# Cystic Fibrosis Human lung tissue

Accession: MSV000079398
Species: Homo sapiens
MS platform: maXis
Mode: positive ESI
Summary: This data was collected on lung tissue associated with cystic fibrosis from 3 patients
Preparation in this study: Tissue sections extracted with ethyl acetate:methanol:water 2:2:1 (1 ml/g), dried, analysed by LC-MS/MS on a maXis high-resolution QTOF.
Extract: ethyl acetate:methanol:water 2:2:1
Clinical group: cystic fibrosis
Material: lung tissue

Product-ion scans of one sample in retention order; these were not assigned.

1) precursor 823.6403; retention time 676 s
mz,intensity
146.9804,5
184.0718,100
185.0731,6
819.5993,8
820.6146,8
823.6378,14

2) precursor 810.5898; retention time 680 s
mz,intensity
98.9878,5
125.0003,4
146.9815,7
184.0720,100
185.0747,9
200.9522,5
336.9232,4
808.5731,12
810.5925,14

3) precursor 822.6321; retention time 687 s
mz,intensity
184.0714,100
185.0740,9
820.6226,5
822.6349,25

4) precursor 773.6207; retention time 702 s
mz,intensity
146.9818,4
184.0731,100
185.0730,6
769.5856,7
770.5891,12
773.6258,13

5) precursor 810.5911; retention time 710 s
mz,intensity
124.9989,8
184.0724,100
200.9502,5
311.2546,6
337.2721,19
339.2867,15
340.2894,5
359.2564,16
361.2711,12
723.5445,4
743.5861,4
808.5711,5
810.5877,7

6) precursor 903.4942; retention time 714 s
mz,intensity
146.9772,5
147.1176,6
184.0730,5
203.1767,5
283.0158,5
286.9879,48
287.9940,8
304.9967,6
339.2876,13
563.5461,4
623.5023,7
624.5069,5
625.5170,100
626.5176,33
627.5140,7
652.5934,5
768.6011,9
769.5792,7
835.6523,5
837.5897,5
903.4983,27

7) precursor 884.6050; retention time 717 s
mz,intensity
184.0753,3
283.0147,10
284.0224,2
347.0912,2
600.4995,2
625.5064,4
626.5228,3
881.5135,6
882.5240,6
884.6055,100

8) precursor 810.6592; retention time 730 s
mz,intensity
145.1227,5
184.0719,100
185.0778,5
289.2432,5
313.2682,4
339.2855,17
361.2714,9
623.4954,4
808.5263,4

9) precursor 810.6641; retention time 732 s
mz,intensity
125.0027,5
145.1223,7
146.9807,5
184.0727,100
185.0751,11
186.0775,5
289.2328,7
339.2878,8
361.2714,8
623.4971,10
624.4973,4
793.6349,5
806.5722,5
810.6714,11

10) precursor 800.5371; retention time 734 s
mz,intensity
125.0022,4
146.9803,5
184.0730,100
185.0694,7
796.5250,6
796.6176,12
797.6224,8
798.6270,6

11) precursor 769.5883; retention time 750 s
mz,intensity
146.9805,10
184.0728,100
185.0748,13
195.0011,22
575.4973,7
576.5195,13
577.4984,6
624.5101,5
700.4811,7
701.4902,6
709.4975,7
726.5100,5
766.5272,5
769.5870,17

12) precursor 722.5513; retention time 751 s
mz,intensity
125.0017,7
146.9806,9
184.0719,100
184.1036,4
185.0758,9
521.4476,5
543.4280,4
549.4845,5
720.5874,31
722.5519,100

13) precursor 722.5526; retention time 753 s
mz,intensity
146.9827,9
184.0717,100
185.0744,7
521.4562,4
543.4428,6
720.5861,41
722.5522,90

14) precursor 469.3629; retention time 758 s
mz,intensity
200.9513,5
469.3651,100

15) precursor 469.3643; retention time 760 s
mz,intensity
200.9507,11
336.9207,5
469.3649,100

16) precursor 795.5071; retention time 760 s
mz,intensity
109.1032,5
135.1156,4
184.0721,28
195.0016,13
339.2878,100
340.2900,19
341.2930,8
361.2680,5
459.2497,7
602.5099,7
603.5358,5
726.5088,7
727.5054,5
795.5063,9

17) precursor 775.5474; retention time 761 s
mz,intensity
146.9809,4
184.0728,100
185.0749,5
339.2891,22
340.2960,5
772.6252,16
773.6181,11

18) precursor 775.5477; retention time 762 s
mz,intensity
146.9791,14
184.0726,100
185.0729,7
339.2872,18
340.2911,8
754.5317,5
772.6204,21
773.5238,5
773.6237,12

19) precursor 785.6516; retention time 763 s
mz,intensity
184.0720,100
185.0749,17
186.0785,13
601.5175,6
781.5536,25
782.5543,17
783.5652,7
785.6498,5

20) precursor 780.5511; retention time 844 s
mz,intensity
123.1212,8
146.9809,17
184.0719,100
185.0776,8
200.9497,5
339.2815,7
595.4706,9
637.5061,5
778.5378,27
780.5450,50

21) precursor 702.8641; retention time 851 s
mz,intensity
158.9629,19
166.0617,8
184.0728,100
185.0728,9
226.9501,48
362.9276,11
430.9147,38
498.9004,12
566.8803,6

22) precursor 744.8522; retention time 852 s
mz,intensity
120.9680,11
146.9812,7
166.0631,7
184.0725,100
185.0738,5
200.9504,20
279.2653,8
310.9209,5
336.9230,10
385.2728,11
404.9131,7
463.2216,11
472.8974,15
540.8822,6
600.5043,7
601.5142,10
606.4932,6
607.5001,7
608.8749,5
741.5413,7
742.5697,13

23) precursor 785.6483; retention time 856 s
mz,intensity
124.9989,6
184.0711,100
185.0737,12
226.9476,5
781.5559,7
782.5630,7
783.5770,13
785.6401,10

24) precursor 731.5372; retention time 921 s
mz,intensity
125.0014,5
184.0722,100
185.0760,10
725.5490,5
727.5636,7
731.5362,28

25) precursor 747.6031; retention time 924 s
mz,intensity
120.9673,5
164.0061,7
184.0732,100
185.0744,5
279.2624,8
280.2620,5
361.2734,17
364.2593,5
390.2724,9
463.2200,6
602.5113,5
605.4875,5
609.5229,5
703.4770,6
725.5536,10
745.5743,6
747.6121,14

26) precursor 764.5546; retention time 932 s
mz,intensity
124.9999,5
146.9807,7
184.0728,100
185.0762,9
625.5174,7
725.5545,10
726.5574,5
762.6024,11
764.5566,29

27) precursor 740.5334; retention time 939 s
mz,intensity
109.1004,7
125.0014,6
184.0713,100
535.4598,5
542.4961,8
599.4980,12
601.5181,20
602.5141,10
703.5833,9
704.5755,5
725.5565,27
726.5499,7
738.4930,6
740.5284,28

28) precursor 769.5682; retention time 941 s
mz,intensity
125.0006,9
146.9796,7
184.0728,100
185.0750,10
542.4907,6
625.5135,8
626.5036,5
703.5727,5
725.5461,5
726.5405,4
730.5092,4
756.5500,5
766.5635,17
767.5651,9
769.5572,4

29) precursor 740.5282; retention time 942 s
mz,intensity
109.1043,7
125.0019,6
146.9796,9
184.0728,100
185.0753,12
239.2341,6
502.4906,5
542.4900,6
573.4774,6
599.4982,5
600.5043,5
601.5186,18
602.5186,11
703.5762,5
704.5704,5
725.5565,12
726.5663,7
738.5097,9
740.5329,27

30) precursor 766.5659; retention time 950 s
mz,intensity
125.0014,4
146.9816,11
184.0722,100
185.0765,6
542.4854,6
725.5551,9
726.5626,4
762.6018,7
763.6129,6
764.5450,6
764.6000,5
766.5659,23
